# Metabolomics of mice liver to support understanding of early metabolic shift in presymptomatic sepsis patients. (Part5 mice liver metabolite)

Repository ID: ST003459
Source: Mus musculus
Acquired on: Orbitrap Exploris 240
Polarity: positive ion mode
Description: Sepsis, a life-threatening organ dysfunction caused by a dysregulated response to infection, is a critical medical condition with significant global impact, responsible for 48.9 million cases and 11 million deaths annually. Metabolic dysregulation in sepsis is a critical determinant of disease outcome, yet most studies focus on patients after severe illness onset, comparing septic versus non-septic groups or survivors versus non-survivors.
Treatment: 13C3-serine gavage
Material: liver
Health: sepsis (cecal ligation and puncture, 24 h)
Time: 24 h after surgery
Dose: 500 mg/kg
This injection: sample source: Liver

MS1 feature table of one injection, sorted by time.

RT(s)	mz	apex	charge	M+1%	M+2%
271	671.090	2.5e5	-	-	-
271	668.081	2.4e5	-	-	-
271	667.078	2.3e5	-	-	-
271	295.129	2.1e5	-	-	-
271	289.151	4.4e5	-	-	-
272	371.113	1.7e6	1	30	15
272	214.634	5.9e5	-	-	-
272	374.124	2.6e5	-	-	-
272	438.235	1.9e5	-	-	-
273	381.159	9.6e5	-	-	-
273	431.261	3.8e5	-	-	-
273	389.240	2.8e5	-	-	-
273	187.108	1.4e6	-	-	-
273	69.045	4.4e5	-	-	-
273	175.023	4.3e5	-	-	-
273	289.112	4.1e5	2	22	-
273	208.652	3.9e5	2	22	-
273	252.965	3.2e5	-	-	-
273	416.298	2.9e5	-	-	-
273	484.215	2.9e5	-	-	-
273	154.025	2.6e5	-	-	-
273	200.139	2.6e5	-	-	-
273	288.609	2.2e5	-	-	-
273	388.255	2.1e5	-	-	-
274	317.218	1.3e6	1	13	-
274	276.101	7.9e5	-	-	-
274	251.106	3.5e5	-	-	-
275	360.188	3.6e5	-	-	-
275	104.071	1.8e6	-	-	-
275	229.118	9.9e5	1	10	-
275	180.102	5.5e5	-	-	-
275	381.230	4.1e5	2	28	-
275	351.716	3.4e5	-	-	-
275	197.090	3.3e5	-	-	-
275	290.135	2.8e5	-	-	-
275	282.142	2.6e5	-	-	-
275	297.108	2.2e5	-	-	-
275	508.298	2.1e5	-	-	-
275	272.124	1.8e5	-	-	-
276	283.129	1.5e6	1	14	-
